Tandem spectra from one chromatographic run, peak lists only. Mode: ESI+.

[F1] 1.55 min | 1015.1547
{"mz_values": [459.2456, 460.2515, 478.3220, 496.3416, 518.3228, 519.3240, 520.3353, 991.6490, 1011.3763, 1015.1562], "intensity_values": [212, 166, 40, 129, 571, 623, 171, 45, 41, 1000]}

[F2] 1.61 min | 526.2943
{"mz_values": [89.0623, 133.0825, 184.0717, 184.0856, 185.0770, 186.0773, 327.1886, 327.2018, 509.4008, 518.3245], "intensity_values": [106, 302, 442, 152, 305, 306, 203, 1000, 169, 255]}

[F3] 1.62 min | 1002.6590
{"mz_values": [184.0748, 459.2476, 478.3299, 496.3398, 497.3423, 518.3259, 754.9950, 991.6725, 992.6835, 1002.6595], "intensity_values": [8, 15, 13, 78, 10, 39, 16, 171, 11, 1000]}

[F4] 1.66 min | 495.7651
{"mz_values": [86.0977, 104.1079, 124.9995, 184.0737, 313.2745, 478.3296], "intensity_values": [46, 233, 71, 1000, 79, 416]}

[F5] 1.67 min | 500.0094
{"mz_values": [104.1086, 184.0727, 185.0764, 186.0788, 187.0795, 443.2758, 481.3382, 482.3420, 496.3404, 497.3411], "intensity_values": [295, 1000, 520, 657, 236, 218, 353, 349, 541, 574]}

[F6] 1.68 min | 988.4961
{"mz_values": [496.3271, 496.3439, 497.3388, 498.3489, 518.3443, 534.2912, 884.5028, 985.4918], "intensity_values": [131, 393, 131, 300, 536, 136, 1000, 317]}

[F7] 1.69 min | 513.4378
{"mz_values": [89.0607, 90.0654, 133.0855, 134.0873, 177.1120, 178.1189, 327.2005, 328.2047, 496.3948], "intensity_values": [190, 46, 323, 76, 151, 56, 880, 1000, 368]}

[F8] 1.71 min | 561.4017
{"mz_values": [104.1076, 162.9519, 501.1791, 501.2371, 502.2405, 519.1886, 531.3228, 544.3706, 559.5965, 561.3957], "intensity_values": [20, 9, 27, 19, 142, 15, 16, 11, 25, 1000]}

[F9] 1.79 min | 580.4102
{"mz_values": [184.0730, 504.3462, 522.3557, 580.4084], "intensity_values": [105, 55, 1000, 110]}

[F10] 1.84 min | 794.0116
{"mz_values": [104.1072, 184.0733, 386.0663, 485.2483, 485.2744, 504.3486, 522.3531, 544.3398, 668.3183, 794.0171], "intensity_values": [88, 55, 56, 36, 131, 37, 521, 507, 42, 1000]}

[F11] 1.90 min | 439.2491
{"mz_values": [319.1948, 337.2061, 379.2143, 439.2480], "intensity_values": [1000, 263, 230, 89]}

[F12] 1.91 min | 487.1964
{"mz_values": [219.0536, 337.2124, 353.1261, 353.1410, 367.1563, 384.2709, 427.2811, 428.2891, 428.3327, 487.2011], "intensity_values": [177, 41, 39, 41, 29, 47, 25, 172, 37, 1000]}

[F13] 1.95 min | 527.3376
{"mz_values": [89.0600, 133.0858, 134.0893, 177.1109, 178.1161, 221.1376, 327.2013, 328.2050, 510.4063, 527.3447], "intensity_values": [195, 339, 103, 141, 56, 48, 1000, 925, 326, 140]}

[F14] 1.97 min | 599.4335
{"mz_values": [184.0737, 219.1703, 319.1948, 337.2019, 459.2628, 470.2298, 511.3598, 512.3593, 526.2935, 599.4293], "intensity_values": [93, 89, 955, 265, 113, 106, 145, 233, 184, 1000]}

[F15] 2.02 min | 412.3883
{"mz_values": [59.0631, 149.0234, 177.1258, 184.0960, 331.2572, 353.2323, 377.2044, 395.2600, 395.3722, 412.3852], "intensity_values": [1000, 186, 203, 207, 139, 72, 222, 227, 606, 658]}

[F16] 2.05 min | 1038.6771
{"mz_values": [508.3766, 529.3373, 532.2823, 550.3196, 784.0095, 873.4491, 1038.6851], "intensity_values": [526, 24, 33, 28, 28, 29, 1000]}

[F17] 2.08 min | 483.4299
{"mz_values": [89.0605, 90.0637, 133.0856, 134.0890, 177.1116, 178.1150, 283.1754, 284.1786, 466.3816], "intensity_values": [197, 42, 278, 96, 134, 61, 1000, 921, 557]}

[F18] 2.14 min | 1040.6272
{"mz_values": [508.3759, 509.3772, 510.3568, 1040.6348], "intensity_values": [154, 252, 1000, 266]}

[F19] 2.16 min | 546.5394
{"mz_values": [146.9809, 341.3056, 487.2802], "intensity_values": [230, 365, 1000]}

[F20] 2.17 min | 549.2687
{"mz_values": [119.0856, 120.0885, 133.0645, 263.1276, 264.1310, 397.2005, 398.2047, 412.1834, 532.2770], "intensity_values": [402, 161, 84, 101, 89, 59, 131, 70, 1000]}

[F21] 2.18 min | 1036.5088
{"mz_values": [397.2006, 531.2744, 548.3003, 1036.5114], "intensity_values": [59, 1000, 445, 261]}

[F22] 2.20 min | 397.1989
{"mz_values": [119.0858, 135.0790, 149.0226, 263.1216, 295.1963, 296.1953, 315.1657, 379.3148, 380.2156, 397.2002], "intensity_values": [861, 109, 146, 190, 169, 357, 98, 114, 192, 1000]}

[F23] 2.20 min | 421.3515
{"mz_values": [133.0889, 177.1092, 239.1467, 301.1999, 361.2179, 386.3126], "intensity_values": [253, 209, 1000, 163, 587, 185]}

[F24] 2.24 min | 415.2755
{"mz_values": [295.1947, 313.2036, 331.2157, 355.2169, 373.2289, 415.2814], "intensity_values": [1000, 423, 53, 217, 81, 509]}

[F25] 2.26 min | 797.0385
{"mz_values": [104.1069, 184.0725, 341.3133, 487.2875, 506.3720, 524.3307, 524.3736, 535.3486, 546.3547, 797.0418], "intensity_values": [32, 115, 28, 48, 87, 26, 241, 61, 275, 1000]}

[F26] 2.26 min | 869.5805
{"mz_values": [184.0746, 503.2546, 551.4456, 552.4424, 562.3212, 563.3395, 809.6777, 810.4721, 827.6906, 851.5068], "intensity_values": [328, 260, 363, 535, 506, 745, 1000, 793, 401, 316]}

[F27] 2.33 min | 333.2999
{"mz_values": [89.0600, 136.9352, 149.0611, 150.0713, 151.0979, 184.0762, 282.0440, 282.1661, 303.1915, 333.2958], "intensity_values": [494, 159, 213, 190, 1000, 368, 98, 309, 135, 194]}

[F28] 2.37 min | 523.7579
{"mz_values": [86.0977, 104.1082, 125.0004, 184.0739, 341.3058, 506.3618], "intensity_values": [42, 219, 69, 1000, 76, 487]}

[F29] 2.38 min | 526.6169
{"mz_values": [86.0979, 104.1082, 105.1112, 124.9999, 184.0741, 185.0769, 186.0784, 343.3125, 508.3680, 524.6954], "intensity_values": [58, 292, 114, 75, 1000, 498, 361, 70, 748, 73]}

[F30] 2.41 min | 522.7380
{"mz_values": [60.0785, 104.1068, 124.9972, 166.0589, 184.0742, 339.2852, 504.3394, 506.3741], "intensity_values": [60, 369, 148, 40, 1000, 86, 425, 105]}

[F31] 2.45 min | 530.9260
{"mz_values": [104.1090, 119.0860, 131.0122, 161.0159, 341.3033, 411.1791, 427.2834, 471.3031, 472.3049], "intensity_values": [123, 211, 50, 48, 125, 49, 185, 1000, 84]}

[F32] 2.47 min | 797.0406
{"mz_values": [104.1077, 184.0741, 487.2797, 506.3614, 524.3713, 546.3535, 797.0394], "intensity_values": [61, 60, 148, 76, 726, 874, 1000]}

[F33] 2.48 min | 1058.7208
{"mz_values": [524.3715, 538.3882, 546.3557, 797.0411, 1047.7332, 1048.7380, 1058.7244], "intensity_values": [68, 12, 29, 11, 231, 19, 1000]}

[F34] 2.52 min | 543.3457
{"mz_values": [104.1081, 341.3045, 447.2149, 459.2177, 477.2286, 503.2433, 506.2895, 506.3603, 513.8085, 543.3444], "intensity_values": [78, 36, 13, 24, 13, 14, 25, 126, 60, 1000]}

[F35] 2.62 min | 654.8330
{"mz_values": [337.0242, 393.0867, 469.1184, 525.1798, 526.1841, 581.2413, 582.2474, 637.3040, 638.3101], "intensity_values": [113, 120, 83, 294, 51, 774, 202, 1000, 533]}

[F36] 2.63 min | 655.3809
{"mz_values": [337.0246, 393.0865, 525.1808, 526.1838, 581.2430, 582.2452, 637.3060, 638.3077, 639.9636], "intensity_values": [42, 46, 80, 146, 184, 406, 132, 1000, 58]}

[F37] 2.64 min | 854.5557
{"mz_values": [184.0735, 637.3077, 654.3292, 735.2713, 794.3104, 800.5346, 818.5306, 836.5427, 851.7961, 854.5522], "intensity_values": [111, 62, 31, 43, 26, 23, 87, 292, 19, 1000]}

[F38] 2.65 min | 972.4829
{"mz_values": [581.2429, 637.3040, 638.3131, 654.3312, 972.4818], "intensity_values": [200, 1000, 96, 400, 183]}

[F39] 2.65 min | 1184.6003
{"mz_values": [397.2003, 531.2742, 548.3015, 637.3044, 1184.6012], "intensity_values": [51, 1000, 115, 65, 384]}

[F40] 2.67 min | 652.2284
{"mz_values": [184.0729, 635.2930, 637.3121], "intensity_values": [152, 1000, 45]}

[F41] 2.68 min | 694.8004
{"mz_values": [59.0622, 525.1802, 579.5375, 581.2494, 637.3057, 654.3447, 656.2845, 665.2894, 686.2929, 694.8057], "intensity_values": [83, 106, 356, 370, 1000, 77, 272, 177, 532, 938]}

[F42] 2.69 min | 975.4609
{"mz_values": [581.2415, 637.3062, 638.3074, 639.3120, 640.3137, 654.3328, 655.3358, 659.2856, 660.2899, 975.4623], "intensity_values": [161, 1000, 624, 200, 111, 198, 120, 731, 319, 926]}

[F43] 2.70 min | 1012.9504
{"mz_values": [637.3032, 974.4282, 974.9296, 1012.9553], "intensity_values": [156, 1000, 213, 343]}

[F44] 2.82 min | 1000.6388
{"mz_values": [151.0967, 347.3156, 364.3409, 364.3613, 553.2526, 560.3626, 637.2919, 659.2886, 969.5560, 1000.6395], "intensity_values": [364, 680, 874, 122, 133, 67, 77, 143, 114, 1000]}

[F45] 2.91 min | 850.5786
{"mz_values": [184.0737, 303.2907, 320.3160, 397.2010, 531.2740, 548.3015, 667.4420, 832.5370, 832.5912, 850.5718], "intensity_values": [73, 77, 122, 59, 1000, 153, 117, 97, 80, 596]}

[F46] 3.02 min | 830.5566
{"mz_values": [184.0723, 531.2744, 634.3983, 712.4568, 794.5060, 794.5424, 812.5417, 830.5547], "intensity_values": [116, 48, 11, 10, 11, 38, 205, 1000]}

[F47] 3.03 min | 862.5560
{"mz_values": [184.0722, 531.2733, 679.4893, 803.4751, 826.5244, 826.5753, 844.5086, 844.5485, 844.5798, 862.5460], "intensity_values": [126, 20, 32, 25, 142, 25, 31, 201, 59, 1000]}

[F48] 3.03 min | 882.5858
{"mz_values": [184.0724, 538.2741, 660.4210, 698.4690, 756.4984, 828.5541, 846.5602, 847.5051, 864.5702, 882.5876], "intensity_values": [144, 27, 29, 25, 21, 208, 406, 33, 426, 1000]}

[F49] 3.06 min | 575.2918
{"mz_values": [223.0547, 271.2042, 279.1156, 321.0260, 335.1788, 377.0945, 433.1534, 507.2457, 575.2890], "intensity_values": [63, 74, 136, 60, 263, 139, 1000, 101, 87]}

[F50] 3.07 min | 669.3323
{"mz_values": [181.0285, 227.0419, 245.0916, 313.1126, 369.1802, 369.2025, 557.2070, 613.2697, 669.3322], "intensity_values": [34, 11, 12, 33, 107, 41, 70, 257, 1000]}

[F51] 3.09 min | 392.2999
{"mz_values": [149.0219, 150.0260, 167.0332, 168.0398, 179.0936, 204.1936, 205.1959, 234.2044, 280.1652, 390.3249], "intensity_values": [1000, 545, 212, 61, 56, 60, 71, 258, 103, 72]}

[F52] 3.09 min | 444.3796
{"mz_values": [59.0622, 149.1302, 309.2097, 323.2274, 324.2295, 342.2409, 384.2583, 409.2684, 427.3255, 444.3813], "intensity_values": [437, 23, 25, 64, 242, 138, 79, 58, 29, 1000]}

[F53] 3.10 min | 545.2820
{"mz_values": [165.0312, 183.0395, 229.0027, 379.1046, 397.1975, 425.2596, 435.1713, 485.2123, 485.2819, 545.2838], "intensity_values": [63, 192, 267, 145, 58, 94, 1000, 55, 106, 591]}

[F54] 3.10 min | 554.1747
{"mz_values": [207.0326, 223.0659, 266.9998, 281.0515, 355.0708, 371.1032, 420.1850, 519.1432, 537.1420, 554.1752], "intensity_values": [88, 258, 133, 205, 674, 1000, 83, 87, 98, 227]}

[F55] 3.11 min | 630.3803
{"mz_values": [83.0863, 100.1133, 119.0860, 219.1776, 367.3353, 397.2025, 411.1914, 531.2794, 595.4381, 630.3749], "intensity_values": [30, 266, 102, 36, 76, 114, 50, 690, 40, 1000]}

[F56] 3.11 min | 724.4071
{"mz_values": [88.1132, 653.4609, 664.5046, 689.4930, 706.5464, 724.4136], "intensity_values": [90, 62, 47, 48, 32, 1000]}

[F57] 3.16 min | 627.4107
{"mz_values": [219.1753, 434.3943, 454.8122, 506.3561, 506.3693, 532.3640, 567.4338, 609.3731, 609.3853, 610.4032], "intensity_values": [1000, 69, 196, 124, 99, 51, 105, 136, 82, 408]}

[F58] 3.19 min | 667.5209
{"mz_values": [309.2103, 323.2260, 327.2212, 341.2367, 383.2477, 401.2562, 607.4955, 625.4999, 667.5190], "intensity_values": [117, 208, 51, 109, 35, 9, 230, 25, 1000]}

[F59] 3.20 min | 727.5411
{"mz_values": [309.2103, 323.2248, 327.2214, 383.2487, 443.2686, 607.4949, 667.5190, 685.5289, 727.5385], "intensity_values": [109, 74, 48, 86, 258, 123, 1000, 48, 115]}

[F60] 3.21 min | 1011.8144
{"mz_values": [309.2097, 667.5185, 685.5286, 727.5407, 951.7911, 1011.8122], "intensity_values": [48, 943, 45, 151, 42, 1000]}

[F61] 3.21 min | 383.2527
{"mz_values": [323.2275, 341.2377, 383.2580], "intensity_values": [1000, 359, 396]}

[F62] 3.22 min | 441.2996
{"mz_values": [137.0957, 149.1318, 177.1312, 323.2264, 341.2324, 367.2262, 381.2717, 395.2871, 423.2947, 424.2516], "intensity_values": [232, 93, 164, 1000, 192, 82, 84, 94, 104, 124]}

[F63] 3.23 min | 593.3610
{"mz_values": [251.0468, 307.1098, 363.1724, 419.2267, 475.2920, 478.3314, 537.2908, 575.3696, 576.3586, 593.3625], "intensity_values": [30, 123, 329, 218, 142, 25, 26, 36, 45, 1000]}

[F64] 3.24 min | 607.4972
{"mz_values": [219.1829, 323.2267, 341.2367, 434.7524, 435.2624, 478.3277, 607.4946], "intensity_values": [43, 824, 287, 46, 61, 134, 1000]}

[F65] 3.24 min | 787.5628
{"mz_values": [309.2099, 327.2230, 383.2464, 401.2565, 443.2678, 635.4886, 653.5026, 667.5167, 727.5365, 787.5569], "intensity_values": [199, 80, 102, 78, 1000, 87, 91, 227, 409, 896]}

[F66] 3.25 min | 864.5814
{"mz_values": [184.0731, 520.3535, 738.4833, 805.4713, 828.5518, 828.5931, 846.5579], "intensity_values": [264, 42, 121, 43, 718, 77, 1000]}

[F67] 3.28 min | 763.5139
{"mz_values": [309.2086, 327.2195, 383.2464, 401.2567, 419.2235, 635.4949, 653.5031, 667.5170, 727.5417, 763.5161], "intensity_values": [118, 55, 74, 78, 53, 116, 137, 76, 231, 1000]}

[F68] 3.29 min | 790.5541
{"mz_values": [184.0732, 446.2421, 772.5507, 790.5572], "intensity_values": [137, 24, 186, 1000]}

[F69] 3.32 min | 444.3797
{"mz_values": [59.0630, 309.2112, 310.2137, 323.2253, 324.2296, 342.2394, 383.2455, 384.2522, 427.3770, 444.3793], "intensity_values": [540, 53, 110, 66, 338, 102, 40, 100, 68, 1000]}

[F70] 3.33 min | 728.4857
{"mz_values": [184.0737, 324.2334, 443.2688, 444.2737, 608.5015, 667.5111, 668.5235, 669.4120, 687.3165, 728.4870], "intensity_values": [136, 20, 15, 17, 15, 28, 161, 18, 18, 1000]}

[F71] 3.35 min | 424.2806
{"mz_values": [89.0601, 124.9996, 149.0300, 237.1471, 239.1475, 266.1627, 323.2243, 383.2502, 407.3326, 424.2773], "intensity_values": [298, 264, 289, 338, 746, 257, 533, 283, 1000, 997]}

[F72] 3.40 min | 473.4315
{"mz_values": [59.0623, 88.1131, 301.1422, 353.2294, 413.2426, 413.2684, 413.3631, 443.2808, 456.2435, 473.4302], "intensity_values": [380, 777, 125, 632, 73, 1000, 73, 455, 154, 333]}

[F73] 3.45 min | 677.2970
{"mz_values": [162.9460, 184.0716, 617.1782], "intensity_values": [205, 510, 1000]}

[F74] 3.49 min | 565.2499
{"mz_values": [223.0507, 231.0808, 279.1110, 335.1768, 453.1158, 453.1368, 509.1859, 565.2426], "intensity_values": [132, 50, 121, 90, 104, 174, 750, 1000]}

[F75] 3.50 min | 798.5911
{"mz_values": [149.0226, 167.0340, 184.0713, 279.1592, 391.2845, 780.5541], "intensity_values": [166, 57, 42, 85, 1000, 155]}

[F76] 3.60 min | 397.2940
{"mz_values": [88.1111, 119.0868, 149.0233, 150.0264, 155.0306, 173.0454, 256.9680, 337.2430, 380.2142, 397.2947], "intensity_values": [182, 62, 160, 103, 89, 164, 125, 83, 88, 1000]}

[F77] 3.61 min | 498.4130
{"mz_values": [177.0901, 337.2305, 399.3741, 417.3705, 427.3556, 445.3695, 463.3758, 463.4077, 481.3347, 498.4109], "intensity_values": [156, 59, 64, 128, 159, 725, 1000, 133, 99, 190]}

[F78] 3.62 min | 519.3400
{"mz_values": [59.0637, 104.1041, 129.0991, 256.9695, 397.2661, 398.9529, 413.2599, 458.2384], "intensity_values": [239, 317, 1000, 830, 620, 621, 632, 443]}

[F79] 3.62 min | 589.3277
{"mz_values": [59.0620, 315.1805, 370.3489, 384.3249, 413.2699, 529.3406, 554.4512, 589.3262], "intensity_values": [155, 20, 29, 29, 8, 17, 9, 1000]}

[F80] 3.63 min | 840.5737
{"mz_values": [184.0729, 672.4261, 804.5462, 822.5600, 840.5692], "intensity_values": [158, 34, 470, 615, 1000]}

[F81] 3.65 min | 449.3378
{"mz_values": [59.0629, 449.3370], "intensity_values": [918, 1000]}

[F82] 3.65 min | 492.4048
{"mz_values": [102.1280, 251.0469, 307.1090, 363.1740, 419.2328, 475.2961, 492.4106], "intensity_values": [1000, 152, 205, 306, 330, 542, 454]}

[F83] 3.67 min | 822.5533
{"mz_values": [184.0728, 432.2345, 763.4830, 786.5308, 786.5507, 804.5517, 822.5653], "intensity_values": [128, 32, 32, 87, 57, 388, 1000]}

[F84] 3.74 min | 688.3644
{"mz_values": [149.0235, 391.2819, 411.2118, 431.2301, 511.2571, 551.2906, 635.4704, 653.4700, 671.3452, 688.3705], "intensity_values": [243, 723, 129, 394, 148, 501, 312, 322, 770, 1000]}

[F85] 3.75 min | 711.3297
{"mz_values": [59.0633, 353.2290, 413.2574, 413.2660, 414.2635, 414.2808, 571.2455, 651.3663, 693.4949, 711.3339], "intensity_values": [64, 123, 39, 51, 36, 18, 21, 37, 23, 1000]}

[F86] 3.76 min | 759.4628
{"mz_values": [184.0731, 217.1602, 219.1746, 401.2008, 401.3459, 468.2173, 524.2756, 630.3218, 742.4435, 759.4728], "intensity_values": [71, 85, 402, 110, 82, 74, 391, 67, 80, 1000]}

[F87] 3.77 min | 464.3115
{"mz_values": [74.0991, 181.0269, 423.3233, 441.3349, 446.3727, 447.2882, 447.3546], "intensity_values": [48, 120, 422, 123, 45, 1000, 43]}

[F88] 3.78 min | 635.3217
{"mz_values": [219.1713, 361.0951, 369.3573, 370.3546, 467.1379, 523.2081, 579.2596, 618.4480, 626.9745, 635.3281], "intensity_values": [53, 32, 109, 39, 43, 115, 162, 42, 30, 1000]}

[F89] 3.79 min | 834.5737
{"mz_values": [576.2704, 632.3344, 660.3984, 688.3967, 761.4870, 817.5484, 834.5750], "intensity_values": [81, 98, 60, 75, 135, 1000, 376]}

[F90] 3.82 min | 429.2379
{"mz_values": [102.1286, 165.0888, 184.0730, 222.1609, 223.1566, 369.1963, 383.3373, 394.3846, 411.3494, 429.2434], "intensity_values": [17, 22, 23, 19, 26, 50, 17, 26, 26, 1000]}

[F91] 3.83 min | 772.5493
{"mz_values": [184.0736, 754.5359, 772.5426], "intensity_values": [225, 1000, 705]}

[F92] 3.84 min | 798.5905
{"mz_values": [149.0234, 167.0337, 184.0727, 279.1587, 391.2843, 780.5510], "intensity_values": [183, 61, 97, 90, 1000, 315]}

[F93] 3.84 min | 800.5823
{"mz_values": [149.0225, 184.0724, 391.2874, 392.2898, 393.2935, 632.4189, 764.5591, 782.5687, 800.5707], "intensity_values": [70, 245, 107, 196, 96, 61, 470, 775, 1000]}

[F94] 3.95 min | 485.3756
{"mz_values": [59.0627, 172.9804, 232.9911, 276.9850, 383.3295, 412.2635, 485.3782], "intensity_values": [457, 108, 21, 68, 107, 28, 1000]}

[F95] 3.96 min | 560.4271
{"mz_values": [243.2098, 369.3531, 383.3357, 543.4048, 560.4205], "intensity_values": [44, 1000, 57, 61, 230]}

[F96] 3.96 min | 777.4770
{"mz_values": [179.1097, 219.1748, 524.2728, 592.2681, 648.3315, 686.3941, 704.3954, 717.4341, 759.5684, 777.4800], "intensity_values": [169, 722, 176, 136, 469, 216, 274, 206, 286, 1000]}

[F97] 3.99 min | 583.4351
{"mz_values": [147.1187, 184.0750, 287.2743, 369.3511, 383.3333, 523.3753, 565.4299, 583.4383], "intensity_values": [60, 48, 48, 1000, 223, 322, 67, 784]}

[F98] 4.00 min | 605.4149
{"mz_values": [161.1304, 175.1479, 184.0770, 237.0747, 364.1794, 369.3506, 370.3539, 570.4212, 588.4237, 605.4171], "intensity_values": [15, 12, 24, 56, 14, 126, 217, 23, 61, 1000]}

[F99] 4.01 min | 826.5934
{"mz_values": [184.0735, 391.2882, 436.3452, 658.4399, 790.5693, 808.5845, 826.5869], "intensity_values": [192, 25, 59, 42, 314, 588, 1000]}

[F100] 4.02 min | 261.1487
{"mz_values": [54.9857, 98.9754, 99.9818, 140.0068, 141.0401, 158.0147, 158.9959, 159.0503, 160.0015, 160.0356], "intensity_values": [72, 1000, 588, 286, 268, 122, 323, 163, 347, 265]}

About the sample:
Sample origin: Rattus norvegicus
This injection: genotype: low capacity runner; method: reversed phase LC-QTOF; time: 52 weeks of diet; feeding state: Fast; treatment: caloric restriction 40%; material: plasma
Project: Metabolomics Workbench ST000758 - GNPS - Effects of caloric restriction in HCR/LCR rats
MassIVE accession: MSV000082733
